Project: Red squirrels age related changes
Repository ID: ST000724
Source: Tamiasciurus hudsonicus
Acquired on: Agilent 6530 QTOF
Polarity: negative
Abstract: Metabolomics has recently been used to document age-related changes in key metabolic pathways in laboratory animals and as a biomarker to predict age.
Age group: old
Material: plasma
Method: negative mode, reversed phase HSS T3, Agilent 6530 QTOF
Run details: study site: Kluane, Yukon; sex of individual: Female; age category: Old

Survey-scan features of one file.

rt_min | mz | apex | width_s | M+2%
22.05 | 100.934 | 3.0e4 | 11 | 4
22.05 | 380.257 | 1.8e4 | 5 | -
22.05 | 116.928 | 1.3e4 | 13 | -
22.05 | 144.923 | 1.1e4 | 11 | 11
22.06 | 500.279 | 4.2e4 | 3 | 5
22.09 | 469.318 | 1.5e4 | 3 | -
22.10 | 313.239 | 4.4e4 | 3 | 4
22.12 | 632.320 | 2.3e4 | 5 | 10
22.12 | 554.303 | 8.3e4 | 5 | 35
22.12 | 349.238 | 1.2e4 | 3 | -
22.13 | 564.332 | 1.0e6 | 4 | 6
22.13 | 504.310 | 1.3e4 | 5 | -
22.16 | 588.332 | 2.1e5 | 4 | 7
22.16 | 612.330 | 1.2e4 | 4 | -
22.17 | 476.280 | 2.6e5 | 3 | 5
22.17 | 995.611 | 1.9e4 | 3 | 19
22.17 | 578.304 | 1.5e4 | 4 | 41
22.17 | 500.279 | 7.7e4 | 3 | 6
22.17 | 524.280 | 1.1e4 | 3 | -
22.18 | 299.259 | 5.9e4 | 6 | 3
22.19 | 540.332 | 4.4e5 | 3 | 5
22.19 | 530.302 | 4.4e4 | 4 | 36
22.19 | 469.317 | 2.8e4 | 3 | 8
22.20 | 608.319 | 1.3e4 | 3 | -
22.21 | 397.296 | 1.9e4 | 3 | -
22.22 | 349.238 | 3.5e4 | 3 | -
22.22 | 552.332 | 1.5e4 | 4 | -
22.22 | 305.248 | 1.3e4 | 3 | -
22.22 | 257.212 | 1.1e4 | 3 | -
22.24 | 590.347 | 1.8e4 | 4 | 10
22.24 | 886.541 | 1.5e4 | 7 | 42
22.25 | 321.175 | 7.8e4 | 7 | 8
22.25 | 489.358 | 1.5e4 | 3 | -
22.26 | 363.255 | 1.8e5 | 4 | -
22.26 | 319.264 | 2.4e4 | 3 | -
22.27 | 694.395 | 3.3e4 | 3 | 11
22.27 | 594.341 | 1.5e4 | 3 | -
22.27 | 333.221 | 1.3e4 | 3 | 37
22.27 | 297.244 | 2.7e5 | 4 | -
22.28 | 792.576 | 2.3e4 | 3 | -
22.28 | 339.255 | 1.6e4 | 3 | -
22.28 | 858.586 | 1.5e4 | 2 | -
22.29 | 530.303 | 7.7e4 | 5 | 35
22.30 | 540.332 | 1.1e6 | 4 | 5
22.30 | 480.310 | 1.4e4 | 5 | -
22.31 | 343.082 | 1.6e4 | 3 | -
22.31 | 597.452 | 1.2e4 | 3 | -
22.32 | 661.433 | 1.6e4 | 3 | -
22.32 | 400.213 | 1.6e4 | 3 | -
22.32 | 299.202 | 3.1e5 | 4 | 2
22.32 | 794.536 | 1.6e5 | 3 | 13
22.32 | 452.279 | 6.6e4 | 3 | -
22.32 | 271.227 | 1.3e4 | 3 | -
22.33 | 955.543 | 6.3e4 | 3 | 58
22.33 | 433.297 | 2.0e4 | 4 | -
22.33 | 631.477 | 2.0e4 | 5 | 20
22.33 | 820.552 | 1.5e4 | 3 | -
22.33 | 645.492 | 1.3e4 | 5 | 22
22.34 | 367.190 | 4.6e4 | 4 | -
22.34 | 621.393 | 4.4e4 | 2 | 11
22.34 | 478.294 | 1.9e4 | 3 | -
22.35 | 844.551 | 1.2e4 | 3 | 19
22.36 | 590.348 | 6.8e4 | 4 | 8
22.36 | 423.312 | 1.6e4 | 4 | -
22.37 | 670.395 | 9.6e4 | 3 | 9
22.37 | 638.369 | 2.7e4 | 3 | 11
22.37 | 660.367 | 1.5e4 | 3 | -
22.37 | 251.201 | 1.3e4 | 3 | -
22.38 | 720.410 | 1.4e4 | 3 | 23
22.38 | 614.347 | 1.2e4 | 3 | 11
22.40 | 726.422 | 1.3e4 | 3 | -
22.40 | 239.201 | 1.1e4 | 5 | -
22.41 | 473.364 | 6.7e4 | 3 | -
22.41 | 551.360 | 6.4e4 | 3 | 8
22.42 | 556.319 | 6.3e4 | 5 | 37
22.43 | 566.348 | 8.2e5 | 4 | 6
22.44 | 478.295 | 1.4e5 | 3 | 5
22.44 | 399.275 | 1.5e4 | 3 | -
22.45 | 425.328 | 5.9e4 | 3 | 7
22.45 | 385.239 | 2.5e4 | 3 | -
22.47 | 271.228 | 7.5e4 | 3 | -
22.47 | 696.410 | 2.9e4 | 3 | 26
22.47 | 664.384 | 1.4e4 | 5 | -
22.47 | 297.244 | 1.2e4 | 3 | -
22.48 | 666.399 | 1.3e4 | 3 | 23
22.49 | 885.550 | 2.3e4 | 21 | -
22.50 | 227.202 | 5.8e4 | 3 | -
22.50 | 377.273 | 2.7e4 | 18 | 13
22.50 | 295.190 | 1.5e4 | 3 | -
22.52 | 311.169 | 5.8e4 | 15 | 8
22.52 | 581.479 | 1.8e4 | 2 | -
22.52 | 554.348 | 2.2e5 | 3 | -
22.52 | 399.276 | 8.2e4 | 3 | 5
22.52 | 389.247 | 7.1e4 | 2 | -
22.52 | 544.316 | 2.6e4 | 3 | 36
22.52 | 341.270 | 1.7e4 | 3 | -
22.54 | 391.286 | 5.1e4 | 7 | 8
22.54 | 301.217 | 4.2e4 | 3 | -
22.55 | 526.351 | 2.1e4 | 3 | -
22.55 | 712.438 | 1.4e4 | 3 | 26
22.56 | 592.362 | 4.5e4 | 3 | 10
22.57 | 664.418 | 1.5e4 | 2 | -
22.58 | 740.435 | 2.1e4 | 3 | 17
22.58 | 277.218 | 6.0e5 | 3 | 2
22.58 | 345.205 | 3.8e4 | 3 | -
22.58 | 577.424 | 2.5e4 | 3 | -
22.58 | 609.491 | 1.7e4 | 4 | 19
22.58 | 889.582 | 1.7e4 | 3 | -
22.58 | 623.506 | 1.3e4 | 4 | -
22.58 | 682.394 | 1.2e4 | 3 | -
22.59 | 800.580 | 1.9e4 | 3 | -
22.61 | 568.364 | 3.1e5 | 3 | 6
22.61 | 558.334 | 3.1e4 | 3 | 36
22.61 | 636.355 | 1.1e4 | 2 | -
22.62 | 480.310 | 3.3e4 | 3 | 8
22.63 | 722.426 | 3.4e4 | 3 | 16
22.63 | 451.343 | 3.1e4 | 6 | -
22.63 | 726.455 | 1.6e4 | 4 | -
22.63 | 413.306 | 1.7e4 | 3 | -
22.63 | 321.202 | 1.2e4 | 3 | -
22.64 | 253.217 | 9.9e4 | 4 | 2
22.64 | 552.368 | 2.7e4 | 3 | -
22.64 | 622.376 | 1.6e4 | 3 | -
22.65 | 692.415 | 3.3e4 | 3 | 32
22.65 | 241.217 | 1.2e4 | 3 | -
22.66 | 636.389 | 9.7e4 | 3 | 9
22.67 | 369.206 | 2.8e4 | 3 | -
22.68 | 417.303 | 2.0e5 | 3 | -
22.68 | 633.494 | 2.8e4 | 4 | -
22.68 | 625.427 | 2.2e4 | 3 | -
22.68 | 730.398 | 1.7e4 | 2 | 28
22.68 | 657.511 | 1.3e4 | 3 | -
22.68 | 301.218 | 3.1e5 | 4 | 3
22.68 | 824.585 | 9.3e4 | 3 | 14
22.68 | 558.335 | 4.1e4 | 5 | 37
22.68 | 647.509 | 3.2e4 | 4 | 16
22.68 | 961.591 | 2.7e4 | 3 | 59
22.70 | 568.365 | 5.7e5 | 4 | 6
22.70 | 480.312 | 2.6e5 | 3 | 4
22.71 | 241.217 | 2.0e4 | 3 | -
22.72 | 698.427 | 3.4e4 | 3 | -
22.73 | 852.561 | 1.5e4 | 4 | -
22.73 | 327.233 | 8.1e4 | 3 | 4
22.73 | 826.593 | 1.6e4 | 2 | -
22.73 | 666.400 | 1.2e4 | 5 | -
22.73 | 299.259 | 1.1e4 | 3 | -
22.74 | 303.233 | 9.0e5 | 3 | 2
22.74 | 433.332 | 2.9e4 | 6 | -
22.74 | 710.425 | 1.1e4 | 3 | 35
22.74 | 629.456 | 1.1e4 | 2 | -
22.75 | 401.290 | 3.3e4 | 3 | 6
22.75 | 635.520 | 3.1e4 | 2 | -
22.75 | 371.221 | 2.7e4 | 3 | -
22.75 | 605.454 | 2.5e4 | 3 | 21
22.75 | 339.210 | 2.2e4 | 3 | 31
22.75 | 802.596 | 2.0e4 | 3 | -
22.75 | 419.316 | 1.9e4 | 5 | -
22.75 | 429.301 | 1.6e4 | 3 | -
22.75 | 919.630 | 1.1e4 | 2 | -
22.76 | 279.233 | 2.6e6 | 3 | 2
22.76 | 311.169 | 6.3e4 | 5 | 7
22.76 | 315.210 | 5.1e4 | 3 | 34
22.76 | 325.238 | 3.5e4 | 3 | -
22.76 | 431.317 | 2.7e4 | 5 | -
22.76 | 559.473 | 2.1e4 | 3 | 9
22.76 | 452.187 | 1.4e4 | 5 | 12
22.76 | 379.158 | 1.4e4 | 4 | -
22.76 | 920.639 | 1.2e4 | 3 | -
22.77 | 347.221 | 8.0e4 | 3 | 3
22.77 | 581.456 | 5.6e4 | 3 | 9
22.77 | 625.524 | 3.5e4 | 4 | -
22.77 | 611.508 | 3.5e4 | 4 | 17
22.77 | 686.422 | 3.3e4 | 4 | -
22.77 | 377.273 | 3.1e4 | 10 | 13
22.77 | 895.633 | 1.8e4 | 4 | 61
22.77 | 642.397 | 1.7e4 | 3 | 27
22.77 | 594.378 | 1.2e4 | 5 | 12
22.78 | 878.576 | 1.1e4 | 3 | -
22.78 | 694.430 | 1.4e4 | 4 | 25
22.81 | 267.233 | 3.1e4 | 3 | -
22.81 | 916.555 | 1.3e4 | 6 | -
22.82 | 341.305 | 1.3e4 | 2 | -
22.83 | 740.473 | 1.4e4 | 4 | 15
22.83 | 464.315 | 2.6e4 | 3 | -
22.84 | 299.259 | 1.2e4 | 3 | -
22.84 | 846.517 | 1.1e4 | 16 | -
22.85 | 582.379 | 3.2e4 | 3 | 7
22.85 | 718.432 | 1.2e4 | 5 | -
22.86 | 866.572 | 1.3e4 | 7 | -
22.87 | 511.365 | 2.0e4 | 5 | 11
22.87 | 754.488 | 1.7e4 | 4 | 16
22.87 | 407.317 | 1.3e4 | 6 | 24
22.88 | 445.333 | 5.6e4 | 5 | 10
22.88 | 587.506 | 1.5e4 | 3 | -
22.88 | 255.233 | 9.3e5 | 3 | 2
22.88 | 305.249 | 2.1e5 | 3 | 3
22.88 | 323.220 | 6.0e4 | 3 | -
22.88 | 301.238 | 5.3e4 | 3 | -
22.88 | 391.289 | 4.8e4 | 19 | 10
22.88 | 601.523 | 4.4e4 | 4 | 13
